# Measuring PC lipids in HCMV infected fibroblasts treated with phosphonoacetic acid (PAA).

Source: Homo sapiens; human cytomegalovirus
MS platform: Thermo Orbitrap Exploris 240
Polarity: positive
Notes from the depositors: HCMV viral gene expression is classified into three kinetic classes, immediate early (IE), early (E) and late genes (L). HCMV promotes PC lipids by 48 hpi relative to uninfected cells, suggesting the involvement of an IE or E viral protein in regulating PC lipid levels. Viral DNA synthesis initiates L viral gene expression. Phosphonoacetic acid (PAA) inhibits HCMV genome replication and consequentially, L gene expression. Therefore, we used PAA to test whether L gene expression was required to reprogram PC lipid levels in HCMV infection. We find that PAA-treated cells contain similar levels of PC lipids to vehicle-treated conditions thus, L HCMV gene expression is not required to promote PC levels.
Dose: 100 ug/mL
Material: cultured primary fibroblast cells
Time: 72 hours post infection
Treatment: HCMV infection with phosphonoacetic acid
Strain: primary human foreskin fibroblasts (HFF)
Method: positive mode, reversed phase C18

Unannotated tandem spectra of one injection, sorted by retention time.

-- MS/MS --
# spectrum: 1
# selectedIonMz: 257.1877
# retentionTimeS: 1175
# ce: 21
{55.0730, 1}
{77.9047, 1}
{86.0552, 1}
{88.0796, 1}
{156.8056, 1}
{164.8930, 1}
{194.0094, 1}
{195.0123, 3}
{196.0049, 2}
{257.1875, 100}

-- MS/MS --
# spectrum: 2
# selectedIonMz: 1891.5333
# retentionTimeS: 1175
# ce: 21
{175.3899, 82}
{203.0704, 76}
{213.1115, 98}
{353.6263, 100}
{711.9745, 84}

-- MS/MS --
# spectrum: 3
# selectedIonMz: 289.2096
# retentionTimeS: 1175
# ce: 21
{71.8893, 10}
{88.1121, 100}
{193.0125, 10}
{254.9384, 10}

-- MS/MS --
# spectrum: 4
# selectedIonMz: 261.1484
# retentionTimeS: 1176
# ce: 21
{74.9192, 67}
{107.9680, 74}
{149.0234, 100}
{153.0347, 76}
{184.0767, 79}

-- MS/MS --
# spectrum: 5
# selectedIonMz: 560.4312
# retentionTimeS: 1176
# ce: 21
{158.9643, 36}
{170.1540, 100}
{376.6693, 33}
{469.9917, 39}

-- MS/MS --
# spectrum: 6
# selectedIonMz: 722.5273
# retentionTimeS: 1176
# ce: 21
{76.8797, 3}
{101.0315, 3}
{104.8544, 3}
{252.7128, 3}
{362.9510, 3}
{363.2243, 3}
{495.2664, 9}
{551.3267, 23}
{607.3903, 35}
{663.4541, 29}
{722.5270, 100}

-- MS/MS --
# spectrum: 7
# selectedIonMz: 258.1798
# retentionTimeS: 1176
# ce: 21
{107.8921, 4}
{182.7762, 3}
{195.8885, 4}
{196.0054, 7}
{198.1855, 4}
{246.0222, 4}
{258.1786, 100}

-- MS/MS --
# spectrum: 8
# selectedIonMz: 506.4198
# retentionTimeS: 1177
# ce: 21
{86.0392, 96}
{108.9121, 94}
{133.0165, 92}
{237.1228, 91}
{360.7808, 94}
{450.2799, 100}

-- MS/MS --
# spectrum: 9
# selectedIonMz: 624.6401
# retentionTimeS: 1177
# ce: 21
{88.1121, 100}
{111.1426, 6}
{155.9875, 7}
{202.0778, 38}
{203.0829, 9}
{221.0849, 18}
{225.0438, 7}
{239.0682, 7}
{295.1016, 10}
{308.9977, 6}
{505.4320, 7}
{513.2589, 12}
{565.5640, 10}
{624.6361, 53}

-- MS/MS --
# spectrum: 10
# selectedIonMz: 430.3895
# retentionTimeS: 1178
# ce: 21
{60.0809, 20}
{64.9775, 18}
{72.0407, 7}
{86.0781, 7}
{90.9284, 8}
{103.9114, 7}
{123.0779, 7}
{135.8755, 7}
{145.0037, 7}
{149.0468, 7}
{158.9642, 100}
{202.0778, 40}
{214.8730, 7}
{218.9585, 7}
{264.1596, 6}
{430.3890, 14}

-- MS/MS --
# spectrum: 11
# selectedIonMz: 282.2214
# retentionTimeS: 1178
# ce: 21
{63.0499, 4}
{80.9920, 4}
{88.0738, 4}
{91.0832, 4}
{202.0775, 24}
{203.0839, 5}
{210.1133, 4}
{282.2218, 100}

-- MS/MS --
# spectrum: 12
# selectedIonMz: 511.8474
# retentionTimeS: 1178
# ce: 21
{68.9430, 22}
{202.0779, 100}
{230.8716, 28}
{305.8269, 21}
{327.2018, 60}
{338.0261, 22}
{461.4243, 25}

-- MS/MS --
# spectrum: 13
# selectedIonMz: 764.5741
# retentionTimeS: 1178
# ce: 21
{102.1277, 100}
{764.5739, 37}

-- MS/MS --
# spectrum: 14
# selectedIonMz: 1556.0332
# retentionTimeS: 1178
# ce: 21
{152.6517, 29}
{202.0777, 100}
{223.0585, 23}
{234.3687, 25}
{284.5806, 24}
{392.7033, 26}
{495.1478, 23}
{802.6552, 28}
{1144.5215, 29}
{1307.6638, 24}
{1452.2491, 26}

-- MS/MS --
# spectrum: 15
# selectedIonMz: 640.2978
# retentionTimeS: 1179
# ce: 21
{89.9913, 18}
{102.1277, 100}
{103.1310, 26}
{202.0779, 93}
{237.0346, 16}
{480.0860, 18}

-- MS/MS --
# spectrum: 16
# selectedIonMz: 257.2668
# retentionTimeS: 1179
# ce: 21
{66.0479, 1}
{104.8752, 1}
{195.0120, 3}
{196.0053, 2}
{202.0777, 6}
{257.2670, 100}

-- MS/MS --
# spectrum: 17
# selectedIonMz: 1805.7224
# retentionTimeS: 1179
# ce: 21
{151.4234, 15}
{202.0781, 100}
{264.1546, 19}
{435.9423, 22}
{575.8480, 18}
{621.9556, 20}
{680.4139, 19}
{936.5938, 18}
{1405.2502, 22}
{1778.8428, 22}

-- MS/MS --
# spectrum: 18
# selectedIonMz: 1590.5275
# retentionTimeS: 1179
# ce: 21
{187.5976, 18}
{202.0774, 100}
{235.6549, 18}
{313.7269, 18}
{339.7714, 21}
{395.2020, 18}
{781.5165, 18}
{853.7678, 20}
{873.9786, 19}

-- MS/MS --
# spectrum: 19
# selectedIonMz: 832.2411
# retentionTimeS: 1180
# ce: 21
{105.8745, 8}
{156.9400, 7}
{170.1906, 9}
{213.8431, 7}
{221.0845, 12}
{281.0519, 11}
{299.0612, 13}
{355.0698, 61}
{369.7946, 6}
{379.2849, 6}
{415.0346, 8}
{648.9208, 6}
{691.5745, 7}
{832.2397, 100}

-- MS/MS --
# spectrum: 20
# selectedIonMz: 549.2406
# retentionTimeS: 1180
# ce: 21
{74.0965, 88}
{90.1028, 93}
{137.1111, 99}
{141.1551, 83}
{144.0077, 93}
{236.9151, 88}
{340.9883, 100}
{438.9019, 97}

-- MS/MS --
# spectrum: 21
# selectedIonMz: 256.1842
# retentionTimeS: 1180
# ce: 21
{125.1073, 1}
{194.0094, 4}
{203.0853, 1}
{256.1841, 100}

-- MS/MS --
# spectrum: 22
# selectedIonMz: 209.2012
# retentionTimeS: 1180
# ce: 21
{149.0233, 4}
{167.0339, 1}
{209.2010, 100}

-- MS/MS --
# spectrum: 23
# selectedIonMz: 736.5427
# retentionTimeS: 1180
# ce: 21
{191.1896, 3}
{248.2456, 3}
{495.2661, 5}
{551.3279, 9}
{607.3913, 9}
{624.7606, 3}
{663.4561, 14}
{736.5424, 100}

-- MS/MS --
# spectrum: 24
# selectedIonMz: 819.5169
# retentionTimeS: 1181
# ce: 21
{156.1741, 100}
{230.1953, 51}
{234.1956, 54}
{238.1942, 55}
{242.7375, 56}
{262.1247, 51}
{268.2589, 54}
{276.3029, 64}
{359.2124, 54}
{542.1962, 57}
{630.3254, 56}

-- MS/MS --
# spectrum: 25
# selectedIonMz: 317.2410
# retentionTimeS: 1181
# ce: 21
{58.9528, 9}
{102.1276, 100}
{184.8258, 8}
{255.1565, 8}
{306.7749, 9}

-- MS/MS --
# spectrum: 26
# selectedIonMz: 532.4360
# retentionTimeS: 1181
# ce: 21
{81.9009, 25}
{98.1209, 29}
{130.1652, 25}
{142.1228, 100}
{143.1181, 31}
{314.7276, 27}
{488.0389, 33}

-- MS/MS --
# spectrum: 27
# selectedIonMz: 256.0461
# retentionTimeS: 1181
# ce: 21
{125.1071, 11}
{194.0092, 54}
{256.0460, 100}

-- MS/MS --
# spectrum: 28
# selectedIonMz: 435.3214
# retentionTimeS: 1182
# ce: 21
{118.0999, 19}
{118.9449, 24}
{186.8931, 18}
{273.7925, 18}
{435.3250, 100}

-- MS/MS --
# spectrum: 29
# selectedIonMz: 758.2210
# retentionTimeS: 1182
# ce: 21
{96.1032, 3}
{149.0450, 8}
{158.9639, 4}
{167.0556, 4}
{221.0850, 4}
{225.0422, 6}
{239.0953, 6}
{257.1439, 3}
{281.0510, 19}
{285.0096, 4}
{299.0620, 24}
{341.0174, 10}
{344.9759, 4}
{355.0695, 12}
{359.0286, 13}
{415.0367, 11}
{429.0883, 12}
{443.5421, 3}
{503.1066, 9}
{588.2102, 3}
{751.2470, 3}
{758.2210, 100}

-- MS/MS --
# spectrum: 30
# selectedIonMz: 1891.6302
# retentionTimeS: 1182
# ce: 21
{161.8373, 64}
{204.6468, 81}
{224.2492, 70}
{288.0042, 85}
{458.7910, 74}
{578.1585, 77}
{1022.5541, 87}
{1048.0869, 100}
{1171.0557, 99}
{1198.7516, 86}
{1589.2839, 91}
{1794.7711, 80}

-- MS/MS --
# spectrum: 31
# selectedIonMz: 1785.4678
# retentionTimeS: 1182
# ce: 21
{189.1941, 100}
{222.9575, 91}
{258.6558, 94}
{477.7990, 80}
{481.5745, 84}
{605.6357, 85}
{658.8300, 86}
{918.5380, 87}
{982.1591, 99}
{1208.6473, 86}
{1221.8242, 95}
{1465.3247, 95}

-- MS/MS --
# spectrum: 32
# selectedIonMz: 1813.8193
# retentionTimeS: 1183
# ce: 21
{150.4569, 88}
{156.5151, 76}
{165.2254, 75}
{176.7644, 79}
{233.6455, 75}
{356.3929, 82}
{376.1268, 85}
{1091.7968, 92}
{1113.6564, 100}
{1540.1643, 97}

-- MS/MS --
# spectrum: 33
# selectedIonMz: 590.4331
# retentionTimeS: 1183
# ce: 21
{67.9081, 15}
{102.1277, 100}
{115.9118, 14}
{116.0233, 13}
{187.9774, 13}
{225.0358, 13}
{330.8441, 24}
{504.3975, 13}
{539.1870, 15}
{590.4320, 35}

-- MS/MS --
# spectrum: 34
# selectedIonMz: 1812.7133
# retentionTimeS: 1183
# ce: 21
{325.5518, 70}
{548.0728, 79}
{550.5539, 71}
{600.4674, 66}
{668.2498, 70}
{871.7687, 66}
{879.1691, 73}
{884.2032, 75}
{989.2392, 77}
{1408.2471, 66}
{1543.0964, 100}

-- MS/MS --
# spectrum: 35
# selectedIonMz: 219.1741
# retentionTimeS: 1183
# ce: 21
{144.0369, 2}
{203.0707, 2}
{219.1743, 100}

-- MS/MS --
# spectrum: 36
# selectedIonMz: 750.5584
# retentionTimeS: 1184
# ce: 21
{88.1120, 100}
{750.5581, 56}

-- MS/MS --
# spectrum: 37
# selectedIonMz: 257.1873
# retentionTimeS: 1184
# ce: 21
{55.0542, 1}
{67.8837, 1}
{194.0087, 1}
{195.0128, 2}
{215.0757, 1}
{257.1876, 100}

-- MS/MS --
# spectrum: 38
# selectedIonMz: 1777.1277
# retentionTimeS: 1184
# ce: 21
{203.0858, 100}
{206.8201, 23}
{209.8730, 18}
{236.9254, 19}
{277.9359, 20}
{283.6064, 20}
{288.9713, 18}
{290.6682, 17}
{322.1819, 17}
{342.8268, 20}
{404.1074, 21}
{543.7401, 21}
{568.4435, 19}
{747.3206, 19}
{1045.0267, 23}
{1173.1560, 19}
{1611.1720, 28}

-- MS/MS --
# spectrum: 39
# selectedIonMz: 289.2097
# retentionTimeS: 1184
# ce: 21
{51.8216, 13}
{54.3067, 11}
{59.4374, 12}
{75.4979, 12}
{82.5800, 12}
{88.1120, 100}
{89.9690, 11}
{114.2364, 13}
{114.6004, 11}
{179.5340, 12}

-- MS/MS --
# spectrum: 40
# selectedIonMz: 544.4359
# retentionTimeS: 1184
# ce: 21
{107.8443, 76}
{134.0545, 76}
{154.0582, 73}
{158.9640, 84}
{170.1522, 79}
{227.0836, 100}
{245.0297, 86}
{340.3056, 81}

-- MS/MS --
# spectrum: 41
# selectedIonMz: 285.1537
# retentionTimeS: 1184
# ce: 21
{58.9078, 9}
{116.9661, 39}
{159.0130, 59}
{189.8866, 10}
{201.0601, 48}
{241.0910, 11}
{243.1073, 76}
{255.7813, 8}
{271.8534, 10}
{285.1544, 100}

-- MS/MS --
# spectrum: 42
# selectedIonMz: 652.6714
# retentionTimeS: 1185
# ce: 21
{87.8804, 7}
{88.1120, 100}
{301.0875, 8}
{313.2418, 7}
{394.8635, 8}
{395.3531, 7}
{565.5634, 9}
{652.6714, 37}

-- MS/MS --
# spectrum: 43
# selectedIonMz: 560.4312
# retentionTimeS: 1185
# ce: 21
{72.9477, 38}
{170.1539, 100}
{209.9737, 40}
{258.0711, 43}
{275.8546, 37}
{284.2037, 35}
{313.0156, 42}
{333.6867, 44}
{408.4146, 33}
{415.8422, 38}
{527.2262, 34}
{543.2391, 41}

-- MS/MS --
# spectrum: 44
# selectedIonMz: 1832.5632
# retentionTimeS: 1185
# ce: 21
{159.8184, 86}
{239.6264, 79}
{241.3751, 78}
{359.3879, 93}
{489.7272, 91}
{524.8760, 91}
{611.0366, 86}
{749.1560, 100}
{782.2280, 100}
{1375.5752, 84}

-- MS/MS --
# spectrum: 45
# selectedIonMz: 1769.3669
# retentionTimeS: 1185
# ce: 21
{158.9896, 76}
{489.0190, 85}
{489.0652, 77}
{656.5996, 71}
{675.1059, 69}
{704.5185, 74}
{988.6694, 79}
{1353.7390, 100}
{1423.6951, 93}
{1609.9888, 79}

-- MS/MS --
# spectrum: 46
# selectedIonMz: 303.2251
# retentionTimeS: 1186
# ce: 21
{86.8847, 7}
{88.1119, 9}
{102.1277, 100}
{139.9613, 8}

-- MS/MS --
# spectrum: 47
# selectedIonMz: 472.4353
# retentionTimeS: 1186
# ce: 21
{102.1276, 100}
{265.8512, 27}
{416.1024, 28}
{434.8982, 31}

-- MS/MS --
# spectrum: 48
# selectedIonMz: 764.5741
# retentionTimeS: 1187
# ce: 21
{102.1276, 100}
{764.5738, 39}

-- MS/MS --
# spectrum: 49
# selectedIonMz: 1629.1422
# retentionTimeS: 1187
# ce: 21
{204.7857, 73}
{302.5471, 75}
{508.2215, 84}
{549.0934, 79}
{621.2357, 100}
{682.3040, 84}
{859.4347, 96}
{1547.4558, 76}

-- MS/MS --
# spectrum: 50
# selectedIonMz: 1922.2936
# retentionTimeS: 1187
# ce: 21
{179.6404, 83}
{193.9307, 90}
{213.7127, 69}
{259.8728, 94}
{345.6428, 86}
{495.7495, 74}
{586.8681, 72}
{677.6484, 78}
{942.2872, 78}
{1063.6458, 82}
{1432.8756, 100}

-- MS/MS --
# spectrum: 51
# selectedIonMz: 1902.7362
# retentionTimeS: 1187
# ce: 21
{206.5474, 75}
{207.5216, 75}
{277.4089, 100}
{314.3922, 77}
{359.2176, 82}
{637.2225, 81}
{797.3869, 79}
{804.7376, 98}
